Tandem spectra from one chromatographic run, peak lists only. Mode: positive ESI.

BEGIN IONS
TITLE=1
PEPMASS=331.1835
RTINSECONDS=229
93.073 5
109.105 5
119.090 4
121.104 5
137.100 14
145.104 7
155.089 4
157.103 5
159.119 10
171.121 6
183.119 4
211.152 8
239.183 5
241.196 15
251.181 16
257.193 7
259.154 100
259.210 11
260.158 9
269.192 35
270.196 5
287.202 16
END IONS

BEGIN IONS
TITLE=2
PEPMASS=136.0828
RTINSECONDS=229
91.058 100
92.063 12
94.068 6
117.061 40
118.068 48
119.075 5
END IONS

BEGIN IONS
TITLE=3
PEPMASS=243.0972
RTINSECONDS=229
91.059 2
103.058 7
110.074 5
111.086 2
120.084 2
130.068 12
137.099 4
145.079 20
146.083 3
156.085 2
157.069 6
170.074 31
172.089 100
173.092 8
190.100 3
197.087 4
198.068 80
199.072 7
199.097 3
200.084 11
216.080 67
217.079 5
END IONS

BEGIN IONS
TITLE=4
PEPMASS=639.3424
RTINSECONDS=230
116.074 28
120.084 26
216.090 11
218.106 14
229.156 19
236.115 17
244.086 12
263.141 79
264.144 15
265.157 10
293.151 11
295.169 14
313.178 17
323.162 15
329.173 60
331.083 100
331.186 16
332.087 24
341.174 11
357.168 32
359.181 10
504.235 11
END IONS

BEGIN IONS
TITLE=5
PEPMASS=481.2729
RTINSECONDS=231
85.032 34
86.101 11
116.075 5
120.084 11
126.025 51
144.105 16
149.136 17
167.146 15
173.131 7
181.136 12
187.146 11
213.150 7
225.162 18
231.161 34
269.177 16
297.170 8
302.144 18
315.179 8
320.154 9
355.262 12
356.245 100
357.249 24
END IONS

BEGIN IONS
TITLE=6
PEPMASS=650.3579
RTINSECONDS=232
100.079 14
116.075 14
120.084 14
213.163 12
229.119 14
229.156 12
241.156 10
245.169 12
247.131 100
248.134 15
250.132 16
263.140 37
264.144 9
273.163 18
274.140 15
342.203 17
360.214 63
361.217 15
370.198 11
388.209 35
389.211 8
535.275 13
END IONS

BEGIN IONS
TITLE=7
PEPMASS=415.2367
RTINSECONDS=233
72.086 9
86.101 5
107.053 26
116.074 6
120.085 4
127.090 2
137.063 73
138.067 5
149.062 11
151.078 2
159.094 5
179.073 12
219.153 2
220.136 100
221.138 13
237.162 63
238.165 10
250.146 81
251.149 15
267.173 58
268.175 9
413.251 3
END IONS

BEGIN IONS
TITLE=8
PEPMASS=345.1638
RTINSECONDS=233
84.085 10
86.102 10
95.091 8
105.073 11
110.075 8
116.074 10
120.084 10
145.104 8
147.120 9
149.101 8
159.095 13
175.119 8
215.126 10
240.105 10
273.133 100
274.141 8
281.094 13
287.148 19
291.077 10
299.104 11
309.088 26
327.098 22
END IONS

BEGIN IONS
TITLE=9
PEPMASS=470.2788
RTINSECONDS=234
86.101 31
107.053 13
110.075 46
120.086 18
130.065 12
136.080 16
137.064 11
156.080 87
157.085 11
157.136 21
159.095 17
201.128 15
206.120 100
207.123 18
229.159 13
246.081 16
288.126 19
304.207 36
305.186 16
322.216 64
323.216 15
468.306 21
END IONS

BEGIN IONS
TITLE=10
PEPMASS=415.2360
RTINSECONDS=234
72.086 14
86.101 4
107.053 35
108.056 3
116.073 2
121.068 2
137.063 80
138.066 7
143.121 3
149.063 12
151.078 3
159.094 2
178.089 3
179.073 14
220.136 100
221.139 17
237.162 52
238.165 7
250.146 82
251.149 14
267.173 50
268.177 7
END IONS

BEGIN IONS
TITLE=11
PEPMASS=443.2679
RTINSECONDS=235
107.053 16
130.126 21
149.064 4
206.120 100
207.123 13
277.193 10
278.177 20
279.180 4
295.203 36
296.205 7
END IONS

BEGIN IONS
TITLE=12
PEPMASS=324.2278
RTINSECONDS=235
84.050 13
86.101 41
91.059 34
93.075 13
105.073 55
107.052 12
107.089 13
109.069 16
119.088 24
130.054 25
131.088 37
132.091 19
133.069 15
133.105 100
134.105 13
147.081 17
147.119 45
149.100 33
151.079 15
175.115 30
193.126 31
217.172 11
END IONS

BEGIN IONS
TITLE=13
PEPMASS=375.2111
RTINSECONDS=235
86.101 3
93.074 2
120.084 6
135.120 6
149.135 2
195.141 2
245.140 2
303.180 100
304.182 9
END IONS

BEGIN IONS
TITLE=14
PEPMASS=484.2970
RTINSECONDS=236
86.101 2
107.053 9
110.075 5
114.095 4
149.063 4
156.081 5
171.152 7
205.135 5
206.120 100
207.123 13
277.193 19
278.195 4
318.219 46
319.211 13
320.210 2
336.230 44
337.234 10
438.298 3
482.284 3
484.300 13
END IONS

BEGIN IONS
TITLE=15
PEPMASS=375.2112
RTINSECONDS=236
86.101 3
107.090 3
110.072 4
120.085 8
130.090 3
131.088 3
133.105 3
135.118 6
137.063 7
145.106 3
149.135 3
159.084 4
195.140 3
210.130 3
242.094 3
263.143 4
303.180 100
304.183 15
305.184 3
317.191 4
322.275 4
339.302 3
END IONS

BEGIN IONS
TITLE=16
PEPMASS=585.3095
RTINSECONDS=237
86.100 4
116.074 7
120.085 12
122.063 7
126.058 7
138.058 11
148.042 2
166.053 100
167.056 12
170.121 3
181.100 9
210.078 3
251.143 4
263.142 6
276.170 3
277.154 4
279.136 4
295.167 25
296.171 6
323.163 5
541.265 10
542.270 3
END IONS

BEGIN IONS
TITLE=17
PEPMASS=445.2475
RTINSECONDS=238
72.085 7
137.063 72
138.066 7
179.073 14
250.146 100
251.149 17
267.172 66
268.176 12
END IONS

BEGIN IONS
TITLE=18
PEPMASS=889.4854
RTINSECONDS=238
250.146 15
251.149 2
267.172 37
268.175 6
445.234 100
446.237 27
447.240 4
END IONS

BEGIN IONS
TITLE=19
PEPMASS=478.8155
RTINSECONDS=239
84.084 16
86.101 30
110.075 100
116.073 28
120.084 59
129.106 19
130.089 37
147.116 34
169.137 14
178.136 38
187.146 82
215.141 29
223.158 80
224.160 16
246.183 15
250.146 17
251.152 80
261.159 14
263.142 26
267.173 14
380.210 21
398.223 22
END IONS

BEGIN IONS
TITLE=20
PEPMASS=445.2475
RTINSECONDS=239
72.086 7
137.063 78
138.066 7
179.073 15
249.162 2
250.146 100
251.149 17
267.172 64
268.175 11
END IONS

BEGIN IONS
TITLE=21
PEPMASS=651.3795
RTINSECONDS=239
116.074 15
212.130 15
229.157 29
261.162 20
264.125 55
282.135 37
311.177 44
339.172 40
341.187 62
342.190 14
359.198 100
360.201 24
369.182 51
377.208 41
387.192 74
388.195 18
405.203 30
452.255 32
482.265 39
500.276 36
567.318 18
597.328 23
END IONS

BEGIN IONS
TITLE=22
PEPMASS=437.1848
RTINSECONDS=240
72.085 4
107.054 2
167.073 4
181.052 7
206.120 10
275.177 2
306.054 2
316.060 2
318.053 3
323.092 3
334.075 2
346.074 3
348.087 6
349.073 10
366.100 11
367.097 2
378.098 100
379.102 24
380.103 4
420.146 42
421.148 12
422.154 2
END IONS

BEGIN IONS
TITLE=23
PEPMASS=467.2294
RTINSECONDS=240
84.085 10
86.101 7
109.105 5
110.075 55
111.079 6
120.084 9
130.068 6
137.063 5
137.096 5
156.080 100
157.081 5
159.092 9
166.092 6
171.112 5
206.122 5
213.127 6
244.099 6
387.264 6
404.290 8
420.284 6
450.297 7
464.279 5
END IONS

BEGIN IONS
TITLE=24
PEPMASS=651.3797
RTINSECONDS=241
116.074 16
212.130 19
229.157 27
261.162 18
264.125 64
282.136 40
311.178 52
339.172 39
341.188 68
342.191 18
359.198 100
360.202 22
369.183 49
377.209 37
387.193 67
388.197 18
405.204 29
452.256 31
482.266 33
500.277 30
567.320 15
597.328 20
END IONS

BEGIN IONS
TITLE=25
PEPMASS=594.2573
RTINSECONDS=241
126.025 15
199.150 4
208.066 22
209.135 3
227.146 12
229.160 5
235.150 4
253.161 9
317.229 12
335.238 68
336.242 20
352.160 6
353.250 20
354.253 6
378.175 5
460.253 61
461.257 19
462.254 5
478.263 100
479.266 34
480.267 9
496.273 4
END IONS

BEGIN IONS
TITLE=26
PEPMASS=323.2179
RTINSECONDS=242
59.055 10
73.033 7
85.069 8
91.058 5
95.088 5
103.080 24
105.073 12
107.053 5
107.089 8
110.072 6
119.088 7
130.067 6
130.092 6
131.073 100
136.078 6
147.047 5
160.078 7
164.073 18
182.122 6
220.171 7
264.122 7
283.205 6
END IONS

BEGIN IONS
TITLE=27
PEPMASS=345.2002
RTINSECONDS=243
273.170 100
274.172 9
END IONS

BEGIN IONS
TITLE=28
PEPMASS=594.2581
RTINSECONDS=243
126.025 16
199.151 4
208.066 23
227.146 13
229.161 5
235.149 4
253.159 9
317.228 11
335.239 77
336.242 18
352.159 6
353.249 22
354.252 5
378.174 5
408.221 4
460.252 61
461.257 18
462.260 5
478.263 100
479.266 32
480.265 8
496.275 4
END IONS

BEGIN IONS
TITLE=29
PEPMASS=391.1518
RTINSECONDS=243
86.101 36
95.090 10
119.091 8
120.084 100
121.087 10
121.104 11
135.120 8
137.063 63
138.067 8
149.063 23
151.042 21
161.061 13
175.079 8
191.073 11
203.075 8
219.068 13
233.167 16
285.115 15
295.101 11
307.098 8
327.124 29
344.114 9
END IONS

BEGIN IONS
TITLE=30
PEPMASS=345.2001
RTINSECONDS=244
273.169 100
274.172 11
END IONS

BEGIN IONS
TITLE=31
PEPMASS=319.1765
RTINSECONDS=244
106.069 5
120.085 3
124.078 4
132.084 4
134.063 19
135.070 9
136.078 6
138.095 5
148.079 100
149.085 12
150.092 3
166.089 65
167.093 4
176.074 12
177.081 2
194.084 71
195.089 6
231.152 3
259.145 6
273.162 3
END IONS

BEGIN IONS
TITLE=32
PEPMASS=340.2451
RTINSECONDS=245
81.075 7
86.100 6
93.073 8
95.053 8
103.079 13
105.075 10
107.053 8
130.069 28
131.074 73
132.104 10
136.080 9
136.115 15
145.104 14
147.085 8
147.121 10
149.100 10
157.104 6
164.110 8
167.073 100
168.075 12
271.160 8
273.167 6
END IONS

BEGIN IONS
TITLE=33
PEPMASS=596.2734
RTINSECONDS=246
126.025 17
159.120 4
185.135 3
199.151 5
208.066 12
209.135 6
213.166 6
225.166 3
227.145 14
227.182 5
228.149 3
229.160 3
241.198 4
319.244 16
320.247 4
337.255 48
338.258 13
352.159 3
462.269 100
463.272 31
464.270 8
480.279 9
END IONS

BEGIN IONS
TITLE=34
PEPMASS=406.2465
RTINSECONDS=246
86.100 21
100.078 16
109.068 6
112.116 45
120.084 6
124.113 7
126.131 22
127.090 7
145.104 7
161.064 6
167.073 5
169.136 49
170.141 8
203.070 9
213.162 100
214.166 16
283.099 7
313.108 6
315.124 10
325.112 6
355.122 7
357.139 8
END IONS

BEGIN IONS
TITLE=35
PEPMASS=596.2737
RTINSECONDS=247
126.025 16
159.120 5
199.151 6
208.067 14
209.135 6
211.150 3
213.166 6
227.146 13
227.182 5
228.149 3
229.160 3
241.198 4
295.208 3
319.244 16
320.249 4
337.255 50
338.258 13
352.159 3
462.269 100
463.272 32
464.269 8
480.279 8
END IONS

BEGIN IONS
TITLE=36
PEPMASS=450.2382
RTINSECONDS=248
70.070 5
86.102 3
95.090 3
116.074 53
120.084 100
121.087 9
137.063 13
142.089 7
151.079 4
158.082 4
159.122 4
160.098 6
165.056 6
167.074 4
179.074 31
180.078 6
181.049 4
197.085 4
208.076 9
225.078 43
226.084 4
263.142 4
END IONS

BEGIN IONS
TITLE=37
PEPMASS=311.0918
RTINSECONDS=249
92.053 20
108.048 37
110.063 3
125.062 3
127.054 3
141.056 4
154.064 12
155.072 7
156.015 39
156.080 100
157.017 2
157.082 6
173.061 7
218.025 7
230.083 4
245.106 12
END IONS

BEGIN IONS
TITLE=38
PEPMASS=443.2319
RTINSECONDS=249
117.037 5
137.063 5
145.032 35
146.035 4
149.063 4
177.058 100
178.061 13
250.146 15
251.149 2
267.173 21
268.176 4
END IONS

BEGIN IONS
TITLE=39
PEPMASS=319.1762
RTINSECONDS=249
106.069 6
107.076 2
120.085 3
124.079 8
126.095 2
132.084 5
134.063 21
135.070 9
136.079 6
138.095 4
148.079 100
149.084 12
150.090 2
164.073 8
166.089 58
167.093 4
176.073 18
177.078 4
194.084 73
195.088 7
259.146 4
273.159 2
END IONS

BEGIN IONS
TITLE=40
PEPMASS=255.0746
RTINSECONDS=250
91.057 12
119.052 10
128.066 6
129.073 5
137.027 52
143.088 4
145.032 7
149.026 4
152.064 9
153.073 20
154.078 4
157.068 8
171.084 10
181.069 28
182.074 6
197.063 6
199.078 100
200.081 9
209.069 9
227.073 47
228.078 7
237.057 24
END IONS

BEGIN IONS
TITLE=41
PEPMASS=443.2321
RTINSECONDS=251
117.037 5
137.063 7
145.032 38
146.035 4
149.063 5
177.058 100
178.060 11
250.146 14
251.149 2
267.172 18
268.176 4
END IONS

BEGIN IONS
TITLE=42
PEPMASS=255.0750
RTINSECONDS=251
91.059 9
119.053 8
128.064 11
129.074 11
137.028 47
145.033 12
152.063 7
153.073 23
154.077 4
157.066 7
171.085 10
181.068 42
182.075 6
197.061 5
199.078 100
200.080 4
209.072 8
210.065 5
226.065 5
227.073 54
228.074 5
237.058 21
END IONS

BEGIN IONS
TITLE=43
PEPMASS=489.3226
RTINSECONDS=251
70.070 17
86.100 32
116.074 24
120.084 50
121.088 5
130.068 6
159.095 21
168.068 4
170.063 13
188.073 6
199.183 12
205.098 4
229.158 20
233.167 88
234.171 15
261.162 39
262.164 6
263.141 100
264.145 20
302.152 30
303.155 5
345.143 8
END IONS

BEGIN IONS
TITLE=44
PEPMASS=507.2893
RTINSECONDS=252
85.033 18
86.100 9
116.074 9
119.089 13
120.084 37
123.084 6
126.025 46
137.100 11
144.105 16
161.136 6
162.116 7
175.151 18
185.136 16
203.146 24
221.156 48
222.160 10
323.187 7
346.170 10
381.275 16
382.260 100
383.264 27
435.256 16
END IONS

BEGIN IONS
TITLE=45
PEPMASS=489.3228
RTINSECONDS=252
70.070 13
86.100 56
116.075 30
120.083 78
130.070 7
159.095 17
170.064 11
184.076 8
188.074 7
199.184 15
229.158 22
233.167 100
234.170 21
255.112 8
261.163 55
262.167 9
263.142 88
264.148 13
302.151 25
345.148 16
346.155 7
349.139 7
END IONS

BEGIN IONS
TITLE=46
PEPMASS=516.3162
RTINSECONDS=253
86.100 9
120.084 11
126.025 100
147.120 16
159.120 26
161.136 16
173.135 10
175.153 9
177.130 9
199.150 12
208.067 22
213.167 16
239.141 9
319.245 27
320.249 10
337.254 69
338.258 25
355.265 30
356.266 9
462.269 79
463.272 28
480.279 28
END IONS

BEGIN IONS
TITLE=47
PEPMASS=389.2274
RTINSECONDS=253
95.091 3
105.073 2
107.089 2
120.085 3
121.102 3
123.121 4
145.105 3
202.035 2
242.029 3
260.041 3
317.196 100
318.199 10
319.203 3
331.210 5
END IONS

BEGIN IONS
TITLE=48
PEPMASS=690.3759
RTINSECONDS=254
86.101 43
110.074 11
120.085 38
195.091 13
199.111 8
199.184 100
200.185 15
213.164 11
227.107 14
227.178 70
228.182 12
229.157 9
263.140 26
299.170 10
383.268 13
404.196 13
425.694 9
462.228 8
462.272 8
552.214 9
556.256 14
624.286 11
END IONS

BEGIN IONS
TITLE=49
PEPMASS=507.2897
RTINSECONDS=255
86.102 16
100.079 9
112.115 17
116.074 50
120.084 49
121.087 15
126.025 14
132.105 8
169.137 37
170.140 21
197.134 8
213.162 100
214.165 87
215.168 12
221.155 17
241.157 34
242.160 32
263.142 25
264.144 24
382.259 40
383.262 11
435.261 11
END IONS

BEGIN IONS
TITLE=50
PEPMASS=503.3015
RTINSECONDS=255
86.101 4
100.079 4
112.116 12
116.075 22
120.084 20
121.088 3
126.132 3
127.090 3
169.137 25
170.140 4
197.131 7
213.163 100
214.166 15
241.157 33
242.160 5
263.142 27
264.145 5
388.227 3
END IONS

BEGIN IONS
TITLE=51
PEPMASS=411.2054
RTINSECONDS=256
117.037 4
119.053 3
131.073 2
145.032 37
146.036 4
147.047 45
148.050 4
149.062 5
177.058 100
178.061 11
218.119 4
235.147 9
248.132 2
265.157 6
END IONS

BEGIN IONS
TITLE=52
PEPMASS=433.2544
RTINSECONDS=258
124.044 2
159.094 5
247.088 2
351.186 2
361.221 100
362.224 21
363.231 2
END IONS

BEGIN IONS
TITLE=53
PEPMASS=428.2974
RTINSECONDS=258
81.074 13
85.033 23
86.101 10
103.079 15
107.089 16
109.106 17
121.104 16
123.122 11
130.054 11
131.074 67
133.103 10
137.065 10
144.103 13
146.029 10
147.122 24
149.136 65
151.115 13
177.170 11
205.161 25
361.221 24
384.275 100
385.281 28
END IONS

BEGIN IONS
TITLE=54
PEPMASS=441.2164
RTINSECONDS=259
117.037 4
145.032 33
146.035 4
149.063 4
177.058 100
178.061 12
248.130 2
265.157 9
END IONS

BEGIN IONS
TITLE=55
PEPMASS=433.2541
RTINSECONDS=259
109.105 6
120.070 5
124.044 4
131.089 4
133.103 7
137.099 4
149.137 4
181.055 4
229.079 7
247.088 6
271.122 3
275.204 4
277.218 4
316.160 4
333.175 5
351.186 14
361.168 3
361.222 100
362.225 21
369.195 10
375.229 4
416.251 5
END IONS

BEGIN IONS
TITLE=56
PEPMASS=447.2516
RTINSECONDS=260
70.070 18
110.076 76
116.074 26
120.083 45
126.026 19
137.062 32
159.094 24
177.058 15
178.061 25
179.063 19
197.105 14
250.146 24
263.141 46
267.178 18
296.154 66
297.153 17
324.147 67
325.150 13
375.199 100
421.199 16
444.293 14
445.255 13
END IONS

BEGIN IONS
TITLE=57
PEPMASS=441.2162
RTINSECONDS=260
117.037 4
145.032 36
146.035 3
149.063 5
177.058 100
178.061 12
248.131 2
265.157 8
END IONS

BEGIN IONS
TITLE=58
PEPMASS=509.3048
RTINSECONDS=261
85.033 25
126.025 40
144.105 13
162.115 4
177.167 9
187.152 4
195.178 11
223.172 4
240.198 4
241.182 7
259.193 33
260.198 4
297.208 13
298.210 4
325.202 8
330.176 17
343.213 5
348.185 9
383.293 16
384.276 100
385.280 29
386.285 4
END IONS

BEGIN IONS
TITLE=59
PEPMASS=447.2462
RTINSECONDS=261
70.070 9
110.076 16
116.074 23
120.085 30
136.065 8
137.061 12
144.142 8
150.063 8
156.082 10
159.095 14
249.192 10
250.146 24
263.141 15
267.174 10
294.245 14
296.154 20
317.202 10
324.149 26
325.149 8
375.201 100
376.204 16
377.205 9
END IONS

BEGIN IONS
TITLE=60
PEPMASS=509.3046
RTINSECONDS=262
85.032 27
126.025 49
144.105 13
162.116 7
177.168 11
180.104 6
195.177 12
241.182 5
255.171 8
259.193 30
260.196 7
297.209 17
298.212 5
325.202 8
330.175 20
343.212 5
348.186 12
383.292 19
384.276 100
385.280 30
386.282 5
471.289 6
END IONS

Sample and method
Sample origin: Mus musculus
MS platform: impact
Extract: 50% methanol
Health: healthy
Treatment: uninfected control
Time: day 10 post-infection
Material: feces
Method: LC-MS C18 positive ESI, maXis Impact
Latitude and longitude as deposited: 32.84 N, 117.26 W
Infection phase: post
Tags: Chagas, fecal, Trypanosoma cruzi
